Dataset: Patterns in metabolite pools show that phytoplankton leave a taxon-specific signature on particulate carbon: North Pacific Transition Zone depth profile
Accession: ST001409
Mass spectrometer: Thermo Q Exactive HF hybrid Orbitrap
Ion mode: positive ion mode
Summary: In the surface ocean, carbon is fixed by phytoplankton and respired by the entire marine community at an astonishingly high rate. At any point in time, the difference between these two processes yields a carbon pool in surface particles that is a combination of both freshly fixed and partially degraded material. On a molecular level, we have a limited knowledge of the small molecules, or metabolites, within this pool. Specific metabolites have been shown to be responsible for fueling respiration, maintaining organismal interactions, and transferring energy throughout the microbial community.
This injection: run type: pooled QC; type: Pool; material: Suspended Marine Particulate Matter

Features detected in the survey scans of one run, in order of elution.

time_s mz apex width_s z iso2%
702 164.118 3.1e4 7 - -
702 370.185 3.0e4 9 - -
702 168.069 1.9e5 71 - -
702 204.123 1.6e5 8 - -
702 202.108 1.6e5 9 - -
702 576.194 1.3e5 13 - -
702 102.046 1.3e5 9 - -
702 168.044 1.2e5 7 - -
702 731.302 7.5e4 8 - -
702 404.176 7.2e4 11 - -
702 167.093 7.2e4 207 - -
702 400.222 6.0e4 10 - -
702 131.047 4.3e4 8 - -
702 127.070 4.3e4 50 - -
702 135.067 4.2e4 162 - -
702 347.204 4.0e4 8 - -
702 102.075 3.9e4 187 - -
702 545.197 3.4e4 7 - -
703 191.040 1.2e5 12 - -
703 157.097 4.1e4 126 - -
703 91.095 3.4e4 175 - -
703 134.118 3.3e4 122 - -
703 120.102 3.2e4 82 - -
704 181.170 1.1e5 367 - -
704 81.045 8.6e4 214 - -
704 124.040 5.8e4 133 - -
704 139.050 5.4e4 69 - -
704 384.221 4.6e4 175 - -
704 646.192 4.3e4 12 - -
704 150.066 3.7e4 44 - -
704 205.109 3.6e4 55 - -
704 145.076 3.4e4 48 - -
704 179.093 3.3e4 87 - -
705 109.076 2.2e5 203 - -
705 435.104 1.8e5 10 - -
705 259.129 7.2e4 18 - -
705 365.207 6.8e4 64 - -
705 437.103 5.7e4 22 - -
705 150.103 5.3e4 110 - -
705 304.100 5.1e4 7 - -
705 215.103 3.7e4 74 - -
705 223.096 3.5e4 52 - -
705 176.103 3.5e4 10 - -
705 489.043 3.3e4 8 - -
705 97.065 3.1e4 127 - -
706 263.106 5.6e4 6 - -
706 278.212 5.4e4 142 - -
706 191.093 3.7e4 121 - -
706 175.108 3.7e4 19 - -
706 126.075 3.6e4 133 - -
706 487.046 3.5e4 12 - -
706 128.107 3.0e4 36 - -
707 155.043 2.0e5 9 - -
707 216.123 1.9e5 9 - -
707 125.108 1.4e5 207 - -
707 149.082 6.1e4 174 - -
707 411.107 3.8e4 5 - -
707 444.212 3.3e4 7 - -
707 177.114 3.3e4 31 - -
707 116.034 3.2e4 6 - -
707 210.113 3.1e4 25 - -
708 87.056 1.0e5 19 - -
708 355.111 7.4e4 8 - -
708 228.100 3.6e4 8 - -
708 256.264 3.4e4 421 - -
708 272.172 3.3e4 22 - -
709 177.025 1.6e5 9 - -
709 138.066 7.3e4 209 - -
709 320.083 6.0e4 9 - -
709 388.113 4.4e4 8 - -
709 159.077 3.1e4 15 - -
710 281.013 1.4e5 8 - -
710 301.143 9.8e4 8 - -
710 244.118 5.0e4 28 - -
710 302.994 4.4e4 8 - -
710 492.100 3.4e4 8 - -
711 340.036 1.0e5 9 - -
711 266.124 6.3e4 18 - -
711 179.056 3.0e4 19 - -
712 126.022 1.8e5 6 - -
712 130.123 6.6e4 40 - -
712 72.045 6.2e4 18 - -
712 201.124 3.9e4 7 - -
712 150.113 3.0e4 11 - -
713 315.158 7.4e4 9 - -
713 153.077 6.4e4 205 - -
713 69.034 6.2e4 8 - -
713 351.991 5.5e4 19 - -
713 354.051 4.8e4 8 - -
713 339.621 4.0e4 14 - -
713 189.124 3.8e4 11 - -
713 182.129 3.6e4 144 - -
713 180.102 3.2e4 87 - -
713 96.922 3.0e4 16 - -
713 128.071 6.3e4 13 - -
713 142.948 3.1e4 19 - -
714 128.954 1.7e5 15 - -
714 349.995 7.5e4 16 - -
714 503.124 5.0e4 19 - -
714 233.872 4.5e4 11 - -
714 138.907 3.4e4 11 - -
714 89.035 3.1e4 46 - -
714 343.977 3.1e4 10 - -
714 218.139 3.0e4 11 - -
714 164.930 3.0e4 9 - -
714 202.922 3.0e4 9 - -
715 166.063 1.6e5 12 - -
715 294.033 8.0e4 20 - -
715 82.066 4.1e4 85 - -
715 231.875 3.5e4 13 - -
716 82.946 1.0e5 40 - -
716 214.943 7.4e4 18 - -
717 308.001 5.5e4 19 - -
717 203.956 3.3e4 15 - -
717 221.922 3.1e4 11 - -
718 415.122 1.3e5 13 - -
718 361.184 4.8e4 8 - -
718 329.149 3.2e4 5 - -
719 243.036 7.9e4 8 - -
719 664.117 5.5e4 10 - -
719 294.952 4.1e4 38 - -
719 158.981 3.3e4 47 - -
719 212.033 3.2e4 15 - -
719 155.950 3.0e4 12 - -
720 145.061 1.4e5 14 - -
720 178.071 3.9e4 8 - -
721 126.103 1.9e5 201 - -
721 311.124 6.7e4 10 - -
721 361.102 4.0e4 8 - -
722 150.014 1.7e5 9 - -
722 243.207 3.8e4 42 - -
723 157.170 2.1e5 179 1 -
723 319.114 1.6e5 8 - -
723 128.082 1.2e5 202 - -
723 113.108 1.0e5 208 - -
723 123.056 5.1e4 180 - -
723 261.108 4.9e4 11 - -
723 242.982 3.8e4 6 - -
723 114.055 3.1e4 162 - -
724 192.024 6.9e4 8 - -
724 210.097 6.7e4 9 - -
724 88.051 5.3e4 193 - -
724 129.077 4.8e4 99 - -
724 602.091 4.1e4 11 - -
724 563.146 3.9e4 10 - -
725 359.148 1.1e5 7 - -
725 288.084 6.0e4 7 - -
725 727.086 5.1e4 9 - -
725 310.176 3.7e4 10 - -
725 403.112 3.6e4 7 - -
726 89.071 9.9e4 123 - -
726 705.104 6.6e4 8 - -
726 170.042 4.1e4 6 - -
727 370.052 2.3e5 11 1 -
727 586.126 1.6e5 11 1 -
727 136.062 1.1e5 14 - -
727 432.029 8.4e4 13 - -
727 392.034 8.2e4 11 - -
727 642.121 8.1e4 10 - -
727 140.118 7.1e4 138 - -
727 123.092 6.5e4 207 - -
727 453.015 4.0e4 12 - -
727 243.149 3.5e4 48 - -
727 722.100 3.2e4 6 - -
727 251.054 3.1e4 10 - -
727 426.048 3.1e4 13 - -
727 200.103 3.0e4 20 - -
728 352.059 1.6e5 11 - -
728 338.182 1.1e5 11 - -
728 431.033 1.1e5 12 - -
728 326.020 9.5e4 10 - -
728 130.134 8.4e4 76 - -
728 608.108 7.0e4 11 - -
728 488.016 5.1e4 7 - -
728 151.050 4.5e4 67 - -
728 581.140 3.5e4 14 - -
728 123.117 3.1e4 40 - -
728 162.076 6.9e4 7 - -
728 237.066 6.7e4 10 - -
728 466.035 6.0e4 7 - -
728 454.978 4.6e4 15 - -
728 144.113 3.5e4 20 - -
728 193.095 3.4e4 13 - -
729 117.066 2.1e5 12 - -
729 445.165 1.9e5 43 1 -
729 168.078 1.2e5 9 - -
729 405.200 8.2e4 37 - -
729 230.045 7.1e4 8 - -
729 195.005 4.7e4 8 - -
729 284.295 3.6e4 167 - -
729 383.033 3.4e4 8 - -
729 249.090 3.3e4 11 - -
729 150.076 3.1e4 9 - -
730 196.039 1.3e5 10 - -
730 217.068 9.7e4 11 - -
730 305.171 9.1e4 10 - -
730 120.003 6.9e4 10 - -
730 105.066 6.5e4 204 - -
730 313.143 4.2e4 206 - -
730 252.027 4.2e4 6 - -
730 220.868 3.9e4 8 - -
730 212.971 3.8e4 9 - -
730 187.065 3.8e4 4 - -
730 347.056 3.0e4 8 - -
732 105.043 1.8e5 35 - -
733 238.045 1.8e5 9 - -
733 291.069 1.2e5 43 - -
733 236.073 1.2e5 155 - -
734 74.061 2.1e5 86 - -
734 260.027 1.0e5 8 - -
734 116.071 9.1e4 110 - -
734 327.046 4.9e4 38 - -
734 236.113 4.4e4 13 - -
734 427.151 4.0e4 7 - -
734 449.133 3.7e4 8 - -
736 188.128 3.1e4 524 - -
737 177.123 6.3e4 9 - -
737 220.067 3.0e4 6 - -
738 349.124 4.7e4 8 - -
738 157.061 3.6e4 7 - -
738 211.985 3.1e4 9 - -
738 101.108 3.0e4 28 - -
739 198.085 8.5e4 10 - -
739 202.922 4.1e4 9 - -
739 203.956 4.0e4 13 - -
739 221.922 3.3e4 10 - -
740 128.954 1.8e5 13 - -
740 308.001 5.7e4 10 - -
740 126.895 4.1e4 41 - -
740 233.872 3.9e4 11 - -
740 142.948 3.4e4 13 - -
740 164.074 8.6e4 12 - -
740 349.995 7.8e4 10 - -
740 62.982 6.8e4 40 - -
740 124.898 4.2e4 37 - -
740 343.977 3.7e4 9 - -
740 138.907 3.6e4 13 - -
740 266.106 3.4e4 6 - -
740 527.158 3.4e4 16 - -
740 196.977 3.3e4 15 - -
742 190.071 8.3e4 8 - -
742 216.940 5.3e4 15 - -
742 503.124 4.6e4 17 - -
742 191.139 4.0e4 9 - -
742 121.975 3.8e4 42 - -
742 231.875 3.7e4 8 - -
742 209.988 3.4e4 14 - -
743 166.086 7.6e4 10 - -
743 120.081 3.9e4 15 - -
744 269.035 5.0e4 141 - -
744 417.143 3.4e4 18 - -
744 339.621 3.0e4 12 - -
745 199.044 5.3e4 6 - -
745 271.965 3.3e4 6 - -
745 270.279 3.1e4 36 - -
746 214.006 1.3e5 10 - -
746 249.016 1.0e5 11 - -
746 284.993 5.5e4 12 - -
746 249.983 3.7e4 5 - -
747 403.112 1.5e5 9 - -
747 395.161 1.0e5 14 - -
747 276.167 9.8e4 21 - -
747 274.069 9.5e4 8 - -
747 360.151 5.8e4 17 - -
747 377.024 5.6e4 7 - -
747 375.090 5.5e4 5 - -
747 353.207 4.5e4 155 - -
747 383.041 3.9e4 5 - -
747 175.098 3.3e4 122 - -
748 227.034 1.3e5 11 - -
748 365.106 1.2e5 12 - -
748 170.042 1.2e5 7 - -
748 361.059 1.0e5 7 - -
748 262.051 8.6e4 13 - -
748 381.130 5.4e4 7 - -
748 428.276 5.3e4 34 - -
748 125.000 4.7e4 14 - -
748 353.108 4.3e4 8 - -
748 317.096 4.0e4 4 - -
748 177.113 3.8e4 22 - -
748 524.078 3.0e4 5 - -
749 546.181 1.7e5 7 - -
749 333.061 1.6e5 7 - -
749 281.012 1.3e5 7 - -
749 268.061 1.3e5 9 - -
749 355.042 1.2e5 7 - -
749 80.050 1.1e5 227 - -
749 339.078 9.2e4 7 - -
749 85.029 5.1e4 7 - -
749 397.095 4.8e4 11 - -
749 202.071 4.7e4 9 - -
749 480.114 4.5e4 6 - -
749 544.148 4.2e4 7 - -
749 709.198 4.2e4 5 - -
749 502.096 3.8e4 5 - -
750 540.164 1.4e5 8 - -
750 398.041 1.2e5 9 - -
750 312.178 8.2e4 8 - -
750 149.057 6.4e4 7 - -
750 86.097 5.6e4 25 - -
750 202.108 5.6e4 20 - -
750 406.083 5.3e4 5 - -
750 524.199 5.2e4 5 - -
750 187.108 4.0e4 94 - -
750 315.158 3.4e4 19 - -
750 161.096 3.2e4 423 - -
750 687.216 3.0e4 4 - -
750 370.234 3.0e4 45 - -
751 359.148 2.1e5 8 - -
751 218.150 1.8e5 9 - -
751 393.120 1.3e5 8 - -
751 248.161 8.4e4 8 - -
751 379.150 5.9e4 10 - -
751 85.051 4.7e4 188 - -
751 562.147 4.5e4 10 - -
751 501.214 4.4e4 6 - -
751 131.034 4.2e4 7 - -
751 169.097 3.6e4 110 - -
751 295.114 3.0e4 4 - -
752 731.303 1.4e5 7 - -
752 92.071 8.4e4 203 - -
752 587.228 8.0e4 9 - -
752 488.105 6.2e4 7 - -
752 560.212 5.1e4 11 - -
752 789.261 4.5e4 8 - -
752 137.082 3.0e4 149 - -
753 305.182 4.6e4 7 - -
753 717.190 4.3e4 8 - -
753 277.199 4.2e4 221 - -
753 726.347 4.0e4 7 - -
753 730.298 3.5e4 5 - -
753 115.051 3.4e4 171 - -
753 100.051 3.3e4 87 - -
753 134.081 3.1e4 10 - -
753 251.985 3.0e4 42 - -
754 336.096 2.1e5 8 - -
754 341.051 1.8e5 9 - -
754 257.153 1.4e5 27 - -
754 371.187 1.1e5 7 - -
754 363.033 9.4e4 8 - -
754 434.137 5.6e4 12 - -
754 437.101 5.2e4 11 - -
754 249.108 4.5e4 7 - -
754 315.301 4.1e4 98 - -
754 399.128 3.0e4 6 - -
754 333.129 3.0e4 13 - -
755 435.105 1.4e5 9 - -
755 552.139 5.1e4 10 - -
755 98.985 4.2e4 16 - -
755 574.121 3.8e4 8 - -
755 278.081 3.9e4 9 - -
758 144.066 1.1e5 7 - -
758 201.035 6.0e4 18 - -
758 98.061 5.5e4 17 - -
758 142.098 5.5e4 136 - -
758 488.201 3.5e4 6 - -
759 186.053 1.1e5 7 - -
761 254.045 1.4e5 9 - -
761 235.000 7.6e4 7 - -
761 74.024 7.0e4 7 - -
761 327.011 6.5e4 7 - -
761 264.090 5.8e4 8 - -
761 333.028 5.3e4 7 - -
761 335.064 4.0e4 14 - -
761 285.119 4.0e4 8 - -
761 190.082 3.8e4 11 - -
761 116.035 3.4e4 6 - -
761 247.129 3.4e4 9 - -
762 88.040 1.8e5 8 - -
762 389.097 1.6e5 9 - -
762 199.991 1.4e5 9 - -
762 434.187 6.7e4 10 - -
762 270.977 4.9e4 9 - -
762 305.029 4.8e4 6 - -
762 292.959 4.4e4 7 - -
762 411.079 4.1e4 8 - -
762 257.949 3.5e4 12 - -
762 355.010 3.3e4 4 - -
762 383.080 3.2e4 7 - -
762 213.018 3.2e4 8 - -
762 441.039 3.0e4 6 - -
763 235.967 5.1e4 11 - -
763 275.053 3.8e4 7 - -
764 220.082 5.1e4 7 - -
764 182.058 3.5e4 7 - -
768 146.129 7.0e4 25 - -
769 214.943 6.1e4 30 - -
769 219.098 4.8e4 16 - -
769 221.922 3.8e4 27 - -
769 292.152 3.8e4 20 - -
769 275.135 3.2e4 7 - -
770 112.051 1.3e5 47 - -
771 308.064 5.2e4 10 - -
772 303.178 8.2e4 12 - -
772 330.046 3.6e4 10 - -
772 241.004 3.1e4 40 - -
773 176.067 1.3e5 9 - -
773 213.094 7.5e4 10 - -
773 313.996 7.2e4 110 - -
773 587.249 4.9e4 25 - -
